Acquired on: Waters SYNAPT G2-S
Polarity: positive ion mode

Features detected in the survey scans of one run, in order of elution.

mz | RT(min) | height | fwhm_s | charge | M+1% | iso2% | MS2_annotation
304.161 | 12.25 | 8.6e4 | 21 | - | - | - |
568.187 | 12.25 | 2.8e4 | 21 | 1 | 20 | - |
410.025 | 12.25 | 2.5e4 | 18 | - | - | - |
298.992 | 12.25 | 1.5e4 | 30 | - | - | - |
416.222 | 12.25 | 1.4e4 | 18 | - | - | - |
633.232 | 12.34 | 6.5e4 | 16 | 1 | 25 | - |
471.180 | 12.34 | 1.4e4 | 16 | - | - | - |
556.136 | 12.40 | 2.1e5 | 13 | - | - | - |
427.094 | 12.40 | 5.5e4 | 26 | - | - | - |
276.155 | 12.40 | 1.5e4 | 16 | - | - | - |
272.171 | 12.40 | 1.4e4 | 34 | - | - | - |
775.210 | 12.46 | 4.9e5 | 13 | 1 | 29 | 14 |
635.139 | 12.46 | 2.1e5 | 13 | 1 | 22 | 11 |
651.112 | 12.46 | 2.0e5 | 13 | 1 | 22 | 18 |
130.050 | 12.46 | 1.4e5 | 16 | - | - | - |
348.070 | 12.46 | 1.1e5 | 16 | 1 | 11 | - |
757.199 | 12.46 | 7.0e4 | 13 | - | - | - |
298.569 | 12.46 | 4.7e4 | 13 | - | - | - |
275.567 | 12.46 | 3.7e4 | 13 | - | - | - |
379.103 | 12.46 | 3.1e4 | 13 | - | - | - |
848.401 | 12.46 | 2.6e4 | 16 | - | - | - |
243.043 | 12.46 | 2.5e4 | 16 | - | - | - |
346.088 | 12.46 | 2.4e4 | 13 | - | - | - |
370.098 | 12.46 | 2.2e4 | 13 | - | - | - |
179.048 | 12.46 | 1.8e4 | 13 | - | - | - |
238.118 | 12.46 | 8.8e3 | 25 | - | - | - |
613.158 | 12.55 | 7.9e6 | 13 | 1 | 35 | 18 |
484.115 | 12.55 | 1.8e6 | 13 | 1 | 17 | 10 |
355.073 | 12.55 | 7.4e5 | 13 | 1 | 12 | 8 |
538.125 | 12.55 | 2.8e5 | 13 | - | - | - | C18H28N5O10S2+
595.147 | 12.55 | 2.6e5 | 13 | - | - | - |
409.083 | 12.55 | 1.9e5 | 13 | - | - | - |
231.043 | 12.55 | 1.6e5 | 13 | - | - | - |
307.082 | 12.55 | 1.4e5 | 13 | 2 | 26 | - |
308.089 | 12.55 | 6.7e4 | 13 | - | - | - |
550.125 | 12.55 | 4.1e4 | 18 | - | - | - |
177.033 | 12.55 | 2.4e4 | 16 | - | - | - |
421.083 | 12.55 | 2.1e4 | 13 | - | - | - |
527.156 | 12.61 | 1.9e6 | 17 | 1 | 18 | 4 |
543.130 | 12.61 | 1.7e6 | 17 | 1 | 18 | 10 |
486.180 | 12.61 | 1.2e5 | 14 | 1 | 20 | - |
504.190 | 12.61 | 9.4e4 | 14 | 1 | 19 | - |
325.112 | 12.61 | 4.0e4 | 14 | - | - | - |
526.172 | 12.61 | 3.6e4 | 30 | - | - | - |
511.182 | 12.61 | 3.1e4 | 17 | - | - | - |
542.146 | 12.61 | 3.0e4 | 30 | - | - | - |
145.050 | 12.61 | 2.5e4 | 17 | - | - | - |
162.076 | 12.61 | 2.1e4 | 18 | - | - | - |
246.097 | 12.61 | 2.1e4 | 17 | - | - | - |
324.128 | 12.61 | 2.0e4 | 18 | - | - | - |
342.138 | 12.61 | 1.7e4 | 17 | - | - | - |
144.065 | 12.61 | 1.6e4 | 17 | - | - | - |
163.060 | 12.61 | 1.6e4 | 17 | - | - | - |
622.032 | 12.61 | 1.2e4 | 25 | - | - | - |
303.177 | 12.61 | 9.1e3 | 14 | - | - | - |
180.087 | 12.69 | 3.2e4 | 21 | - | - | - |
102.055 | 12.69 | 9.3e3 | 12 | - | - | - |
390.197 | 12.69 | 9.3e3 | 21 | - | - | - |
508.001 | 12.75 | 2.4e4 | 21 | - | - | - |
466.212 | 12.75 | 2.0e4 | 12 | - | - | - |
232.037 | 12.84 | 3.2e4 | 12 | - | - | - |
848.373 | 12.84 | 1.4e4 | 16 | - | - | - |
798.410 | 12.84 | 1.3e4 | 16 | - | - | - |
329.192 | 12.90 | 2.8e4 | 26 | - | - | - |
431.235 | 12.90 | 1.7e4 | 18 | - | - | - |
184.073 | 12.96 | 3.1e6 | 17 | 1 | 5 | - |
125.000 | 12.96 | 1.8e5 | 17 | - | - | - |
104.107 | 12.96 | 1.6e5 | 12 | - | - | - |
353.002 | 12.96 | 1.0e4 | 17 | - | - | - |
262.050 | 13.05 | 4.0e4 | 17 | - | - | - |
250.093 | 13.11 | 4.4e4 | 22 | 1 | 13 | - |
778.383 | 13.11 | 3.3e4 | 25 | - | - | - |
399.143 | 13.11 | 2.0e4 | 12 | - | - | - | C15H23N6O5S+
298.096 | 13.11 | 1.5e4 | 21 | - | - | - |
383.013 | 13.11 | 1.1e4 | 12 | - | - | - |
295.149 | 13.19 | 1.8e4 | 35 | 1 | 14 | - |
277.139 | 13.19 | 1.0e4 | 22 | - | - | - |
259.128 | 13.19 | 9.5e3 | 52 | - | - | - |
812.412 | 13.25 | 1.5e4 | 17 | - | - | - |
542.146 | 13.34 | 9.0e4 | 16 | - | - | - |
526.172 | 13.34 | 3.4e4 | 16 | - | - | - |
504.190 | 13.34 | 3.1e4 | 16 | - | - | - |
486.180 | 13.34 | 9.5e3 | 17 | - | - | - |
704.198 | 13.75 | 1.3e5 | 18 | - | - | - |
688.223 | 13.75 | 6.4e4 | 18 | - | - | - |
842.110 | 13.75 | 1.1e4 | 23 | - | - | - |
842.050 | 13.75 | 1.1e4 | 26 | - | - | - |
765.415 | 13.75 | 1.1e4 | 30 | - | - | - |
807.246 | 13.75 | 9.6e3 | 16 | - | - | - |
803.816 | 13.75 | 9.1e3 | 21 | - | - | - |
666.242 | 13.84 | 2.0e5 | 12 | 1 | 24 | - |
648.231 | 13.84 | 5.3e4 | 12 | - | - | - |
839.509 | 13.84 | 2.9e4 | 25 | - | - | - |
847.404 | 13.84 | 1.4e4 | 25 | - | - | - |
839.646 | 13.84 | 1.2e4 | 39 | - | - | - |
847.600 | 13.84 | 1.1e4 | 21 | - | - | - |
832.400 | 13.84 | 1.1e4 | 30 | - | - | - |
785.591 | 13.84 | 1.1e4 | 25 | - | - | - |
807.101 | 13.84 | 1.1e4 | 25 | - | - | - |
847.509 | 13.84 | 1.0e4 | 21 | - | - | - |
807.189 | 13.84 | 1.0e4 | 39 | - | - | - |
847.660 | 13.84 | 1.0e4 | 16 | - | - | - |
847.455 | 13.84 | 9.6e3 | 12 | - | - | - |
847.707 | 13.84 | 9.4e3 | 47 | - | - | - |
705.182 | 13.90 | 1.3e6 | 17 | 1 | 24 | 12 |
689.208 | 13.90 | 7.6e5 | 17 | 1 | 23 | 6 |
839.454 | 13.90 | 7.4e4 | 17 | - | - | - |
839.502 | 13.90 | 7.2e4 | 30 | - | - | - |
839.402 | 13.90 | 6.9e4 | 21 | 1 | 8 | 10 |
839.553 | 13.90 | 6.4e4 | 12 | 1 | 9 | - |
839.353 | 13.90 | 6.2e4 | 17 | - | - | - |
799.478 | 13.90 | 5.8e4 | 21 | - | - | - |
799.575 | 13.90 | 5.8e4 | 12 | - | - | - |
839.305 | 13.90 | 5.3e4 | 17 | - | - | - |
799.528 | 13.90 | 5.2e4 | 17 | - | - | - |
799.621 | 13.90 | 5.0e4 | 12 | - | - | - |
839.604 | 13.90 | 4.9e4 | 21 | 1 | 11 | 12 |
839.256 | 13.90 | 4.9e4 | 21 | - | - | - |
799.381 | 13.90 | 4.6e4 | 21 | - | - | - |
839.656 | 13.90 | 4.1e4 | 25 | - | - | - |
763.184 | 13.90 | 3.9e4 | 17 | - | - | - |
763.143 | 13.90 | 3.3e4 | 17 | - | - | - |
799.337 | 13.90 | 3.2e4 | 12 | 3 | 104 | - |
799.716 | 13.90 | 3.2e4 | 17 | - | - | - |
763.229 | 13.90 | 3.1e4 | 12 | - | - | - |
763.366 | 13.90 | 3.1e4 | 21 | 1 | 17 | - |
763.275 | 13.90 | 3.0e4 | 17 | - | - | - |
763.320 | 13.90 | 2.9e4 | 17 | - | - | - |
839.201 | 13.90 | 2.8e4 | 12 | 2 | 102 | - |
763.047 | 13.90 | 2.2e4 | 16 | - | - | - |
799.289 | 13.90 | 2.1e4 | 12 | - | - | - |
730.133 | 13.90 | 1.7e4 | 21 | - | - | - |
763.456 | 13.90 | 1.7e4 | 12 | - | - | - |
785.792 | 13.90 | 1.3e4 | 26 | - | - | - |
730.000 | 13.90 | 1.3e4 | 25 | - | - | - |
729.960 | 13.90 | 1.2e4 | 16 | - | - | - |
785.996 | 13.90 | 1.2e4 | 34 | - | - | - |
833.250 | 13.90 | 1.0e4 | 34 | - | - | - |
799.190 | 13.90 | 1.0e4 | 26 | - | - | - |
730.223 | 13.90 | 1.0e4 | 25 | - | - | - |
799.805 | 13.90 | 9.8e3 | 12 | 1 | 47 | - |
799.862 | 13.90 | 9.4e3 | 30 | - | - | - |
808.797 | 13.96 | 2.4e4 | 17 | - | - | - |
808.896 | 13.96 | 2.4e4 | 26 | - | - | - |
808.645 | 13.96 | 1.9e4 | 17 | - | - | - |
763.418 | 13.96 | 1.1e4 | 30 | - | - | - |
766.877 | 13.96 | 8.8e3 | 56 | - | - | - |
808.948 | 14.04 | 2.3e4 | 21 | - | - | - |
808.745 | 14.04 | 2.2e4 | 21 | - | - | - |
808.694 | 14.04 | 2.1e4 | 17 | - | - | - |
808.995 | 14.04 | 1.9e4 | 21 | - | - | - |
808.853 | 14.04 | 1.5e4 | 21 | - | - | - |
770.475 | 14.04 | 8.9e3 | 30 | - | - | - |
762.126 | 14.25 | 1.2e4 | 12 | - | - | - |
770.728 | 14.40 | 1.4e4 | 25 | - | - | - |
770.562 | 14.40 | 1.1e4 | 25 | 3 | 109 | - |
704.198 | 14.46 | 1.3e5 | 16 | - | - | - |
666.242 | 14.46 | 5.2e4 | 16 | 1 | 26 | - |
688.224 | 14.46 | 4.1e4 | 12 | - | - | - |
828.293 | 14.75 | 3.6e4 | 30 | - | - | - |
615.346 | 14.75 | 1.4e4 | 43 | 2 | 70 | - |
613.156 | 14.83 | 1.5e4 | 51 | 1 | 29 | - |
309.165 | 14.89 | 2.8e4 | 25 | - | - | - |
225.123 | 14.89 | 1.7e4 | 17 | - | - | - |
273.143 | 14.89 | 1.3e4 | 21 | - | - | - |
291.154 | 14.89 | 1.2e4 | 21 | - | - | - |
203.150 | 14.95 | 2.6e5 | 37 | 1 | 8 | - |
158.129 | 14.95 | 2.0e4 | 33 | - | - | - |
116.070 | 14.95 | 1.9e4 | 47 | - | - | - |
605.306 | 15.10 | 3.7e4 | 17 | 2 | 69 | - |
829.765 | 15.10 | 9.1e3 | 25 | - | - | - |
551.299 | 15.18 | 4.2e4 | 14 | 2 | 57 | - |
266.159 | 15.18 | 1.9e4 | 21 | - | - | - |
543.129 | 15.18 | 1.6e4 | 42 | - | - | - |
347.121 | 15.24 | 1.0e4 | 25 | - | - | - |
832.238 | 15.39 | 7.4e4 | 29 | 1 | 78 | 69 |
627.198 | 15.53 | 8.9e3 | 24 | 1 | 26 | - |
355.069 | 15.73 | 2.8e4 | 197 | 1 | 33 | 22 |
281.051 | 15.73 | 2.0e4 | 173 | - | - | - |
341.017 | 15.73 | 1.5e4 | 119 | 1 | 35 | 22 |
815.647 | 15.73 | 1.1e4 | 29 | 1 | 60 | - |
829.664 | 15.81 | 1.4e4 | 25 | 1 | 46 | - |
841.664 | 15.81 | 1.3e4 | 25 | 1 | 56 | - |
803.650 | 15.81 | 1.1e4 | 20 | 1 | 61 | 22 |
843.679 | 15.87 | 2.0e4 | 29 | 1 | 52 | - |
817.664 | 15.87 | 1.7e4 | 29 | 1 | 52 | 24 |
831.679 | 15.93 | 1.7e4 | 29 | 1 | 52 | 21 |
845.695 | 16.01 | 1.9e4 | 32 | 1 | 52 | 23 |
429.087 | 16.01 | 1.1e4 | 139 | - | - | - |
758.219 | 17.31 | 6.5e4 | 251 | 1 | 71 | 57 |
684.200 | 17.31 | 5.5e4 | 246 | 1 | 63 | 49 |
